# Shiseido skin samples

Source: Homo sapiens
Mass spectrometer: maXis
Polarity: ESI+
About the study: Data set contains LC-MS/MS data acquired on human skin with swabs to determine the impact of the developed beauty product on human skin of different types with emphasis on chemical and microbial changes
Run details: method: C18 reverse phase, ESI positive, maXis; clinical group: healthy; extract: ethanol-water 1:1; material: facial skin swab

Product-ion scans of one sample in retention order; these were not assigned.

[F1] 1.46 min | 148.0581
84.9619: 24
87.0273: 26
117.0340: 24
124.0492: 23
134.0238: 40
148.0562: 100

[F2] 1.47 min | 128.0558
84.9682: 25
85.0624: 31
87.0343: 37
99.0030: 30
110.9520: 19
114.0437: 100

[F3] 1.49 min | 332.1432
89.0716: 20
112.9923: 17
117.0567: 18
127.0857: 12
149.0569: 14
171.0372: 15
196.8816: 13
201.0920: 18
209.0604: 14
219.0558: 32
237.0636: 100
238.0722: 9
239.1476: 13
274.1714: 16
277.9674: 21
281.8868: 24
285.0874: 10
294.9109: 13
303.0984: 13
304.0951: 17
312.9211: 11
317.3123: 19

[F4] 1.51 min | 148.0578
105.0381: 99
126.0508: 96
133.0211: 11
139.0586: 47
148.0576: 100

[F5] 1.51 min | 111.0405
90.5265: 23
91.0252: 18
98.5123: 26
99.5306: 100
108.5351: 24
111.0387: 16

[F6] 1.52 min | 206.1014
139.0504: 100
148.0597: 74
153.9552: 17
180.0155: 18
184.1038: 17
188.1219: 14
188.9739: 25
193.0396: 22

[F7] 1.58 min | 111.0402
74.9726: 27
90.5264: 41
99.5305: 100
99.6866: 14
99.9023: 7
100.1418: 5

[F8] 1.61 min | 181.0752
97.9658: 9
106.9749: 11
115.9648: 11
124.0631: 16
131.9735: 12
141.9625: 10
142.0628: 17
144.9917: 12
159.9691: 42
175.9903: 16
177.9819: 9
181.0731: 100

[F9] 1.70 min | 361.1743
105.0732: 20
128.0842: 37
133.0868: 13
147.0756: 13
167.0131: 18
167.0804: 16
170.0376: 19
182.0546: 15
188.1013: 8
193.0810: 16
209.0893: 14
216.0797: 13
219.0554: 14
230.1032: 11
265.1448: 13
265.2155: 8
265.7068: 10
284.1131: 20
289.1553: 13
290.1488: 27
299.1795: 12
304.1314: 24
337.1504: 10
341.2389: 10
342.9758: 9
345.1254: 8
359.2441: 9
361.1694: 100

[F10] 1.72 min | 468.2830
115.0455: 5
123.0761: 2
124.0835: 4
177.1017: 5
213.1207: 6
226.0589: 4
229.1568: 3
230.1034: 4
230.1387: 100
231.1418: 8
231.1736: 7
232.1464: 7
239.1482: 24
239.1871: 5
243.2944: 2
258.8899: 3
294.1801: 4
316.8489: 3
365.2910: 4
371.8768: 6
375.0831: 6
390.3579: 4
396.8310: 3
446.8642: 4
450.8955: 3
466.1934: 3

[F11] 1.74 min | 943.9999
407.0054: 83
503.9598: 100
566.1404: 57
645.5485: 16
693.8655: 22
778.0871: 94
800.6035: 63
812.7044: 21
837.1365: 55
862.7625: 13

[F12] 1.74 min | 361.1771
128.0842: 32
146.0936: 53
147.1141: 30
212.0958: 76
236.1048: 34
250.9236: 36
261.1215: 31
263.1060: 100
264.1073: 22
266.8453: 32
271.9626: 34
283.0085: 34
289.1530: 51
302.1221: 10
331.2240: 25
333.1199: 26
335.2111: 17
338.9047: 21
343.2091: 22
345.1223: 64
359.1785: 41

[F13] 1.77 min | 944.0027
293.9302: 7
343.9550: 8
482.7653: 6
488.1858: 10
534.7509: 12
631.1830: 4
642.6431: 10
858.2338: 7
862.8694: 6
943.9978: 100

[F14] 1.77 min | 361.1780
128.0851: 27
146.1035: 12
184.0987: 38
193.0588: 28
209.0923: 26
212.0932: 28
213.0914: 30
216.1124: 19
223.0280: 37
224.9940: 26
227.1766: 19
233.0681: 17
250.0854: 26
255.0988: 19
263.1079: 100
264.1072: 24
274.0658: 43
277.1008: 31
289.1476: 31
299.2050: 31
302.1248: 19
303.1230: 16
316.3790: 32
318.8253: 26
333.2532: 33
340.1245: 13
345.1346: 46
358.1169: 17

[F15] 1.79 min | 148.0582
117.0380: 9
119.0003: 4
120.9854: 7
126.0474: 26
130.0203: 4
130.0896: 6
134.9777: 11
138.0146: 4
139.0533: 100
140.0634: 9
146.0131: 5
148.0582: 51

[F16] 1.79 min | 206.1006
86.9519: 14
126.0440: 73
139.0540: 100
145.0821: 13
148.0581: 57
189.0452: 22

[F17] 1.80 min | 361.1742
96.0481: 24
123.0950: 14
128.0838: 13
147.0239: 9
178.0619: 9
187.0588: 13
193.0610: 25
193.1102: 15
203.1008: 13
221.0793: 15
230.1320: 10
263.1082: 52
264.1044: 14
276.8497: 10
289.1523: 52
297.2382: 11
299.1340: 12
302.1221: 15
303.0385: 9
304.1459: 11
315.0518: 13
327.1163: 15
332.2087: 13
343.9460: 15
344.1472: 9
345.1301: 24
359.1547: 11
361.1753: 100

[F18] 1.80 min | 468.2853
116.0710: 26
116.0955: 31
192.9768: 24
229.1575: 42
230.1391: 100
231.1944: 5
239.1520: 29
263.1094: 23
272.8866: 25
291.0434: 47
292.0441: 7
292.1422: 17
308.8744: 30
311.8882: 28
335.4070: 31
338.7160: 11
344.2121: 18
355.1044: 19
358.8497: 16
368.8735: 36
373.9245: 31
391.1211: 23
412.8480: 19
427.0739: 29

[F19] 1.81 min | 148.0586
105.0397: 7
114.0458: 10
117.0396: 12
119.0011: 5
130.9652: 7
134.0273: 7
135.0493: 8
139.0531: 100
140.0519: 13
148.0580: 60

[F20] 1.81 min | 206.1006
134.9441: 22
139.0526: 100
139.0782: 13
148.0574: 63
165.0300: 17
170.9676: 15
172.9665: 19
175.0272: 12

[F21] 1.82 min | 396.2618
95.0857: 15
123.0823: 13
133.0865: 14
157.0971: 20
158.1178: 100
190.0418: 10
193.0862: 13
220.0622: 14
239.1491: 41
240.1546: 11
265.0534: 14
308.8345: 20
308.9996: 18
317.1409: 10
351.1319: 17
352.1357: 11
366.2021: 12
368.1408: 11
396.2600: 89

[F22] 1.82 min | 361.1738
144.0647: 11
146.0932: 24
159.0651: 11
164.9857: 9
212.0853: 6
230.1144: 9
263.1115: 36
265.1128: 10
273.1696: 6
280.9339: 14
284.1166: 7
289.1542: 18
301.1393: 6
302.1213: 19
303.1336: 10
312.8003: 1
319.9376: 13
328.1216: 5
343.1725: 7
361.1719: 100

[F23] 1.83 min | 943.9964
285.0717: 7
289.0828: 7
300.8745: 5
390.9614: 8
506.8457: 7
648.2175: 5
695.0576: 5
765.9652: 2
803.6020: 10
803.6962: 7
837.1086: 8
889.9470: 4
927.0797: 4
943.9901: 100

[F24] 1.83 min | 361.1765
128.0803: 41
138.0860: 3
166.0853: 16
193.1078: 6
212.0920: 22
237.1348: 8
238.0678: 5
245.8717: 8
251.1717: 6
253.8809: 9
263.1083: 4
272.1205: 7
281.0980: 9
289.1565: 11
295.0733: 8
302.1323: 14
303.1341: 6
315.8492: 4
318.1427: 8
319.1509: 8
327.1123: 8
341.9741: 10
345.1328: 26
345.1942: 7
346.1416: 5
351.4161: 8
359.2096: 7
361.1736: 100

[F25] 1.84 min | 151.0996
84.9601: 21
97.0465: 18
113.9648: 15
117.0902: 28
135.1040: 100
141.0534: 25
142.9075: 4
146.0268: 15

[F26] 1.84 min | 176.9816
97.9710: 31
116.9839: 7
136.0812: 52
141.9542: 11
154.0577: 100
158.0064: 53
159.9650: 30
159.9802: 34
176.9819: 18

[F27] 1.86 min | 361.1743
128.0822: 73
144.0692: 16
145.0765: 13
146.0910: 28
181.1119: 13
187.0644: 10
213.0949: 12
222.0858: 13
236.1054: 14
244.1224: 13
255.0919: 27
264.0358: 16
289.1525: 48
302.1194: 15
306.8945: 16
316.0739: 9
325.2585: 20
331.1101: 26
331.2221: 14
334.9955: 22
341.2397: 14
343.1978: 5
345.1263: 26
345.1876: 20
349.2368: 9
350.2127: 13
359.2019: 10
361.1694: 100

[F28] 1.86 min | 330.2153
101.0586: 19
157.0825: 8
195.1225: 8
199.0880: 6
207.1177: 8
209.0713: 16
212.0354: 9
216.1292: 10
217.1131: 11
225.1342: 6
240.9377: 10
241.0626: 7
258.0300: 7
288.8788: 7
294.8776: 7
296.9052: 8
302.0128: 7
305.9592: 9
310.8952: 12
313.1863: 100
313.2622: 3
313.8235: 2
314.1189: 10
314.1830: 11
328.1440: 9

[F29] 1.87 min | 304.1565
84.0789: 13
95.0827: 16
165.0707: 15
188.0706: 14
192.9989: 12
193.0533: 14
199.1640: 10
200.0241: 10
211.9965: 28
214.9609: 15
225.0037: 17
248.9464: 10
263.9029: 12
265.0676: 10
270.9167: 10
287.0421: 9
287.0829: 12
302.1650: 12
304.1532: 100

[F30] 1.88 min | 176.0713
106.9886: 16
131.0742: 11
132.0394: 6
133.9780: 15
137.0388: 16
154.0559: 17
156.9634: 13
158.0003: 16
158.9606: 9
159.1406: 10
176.0725: 100
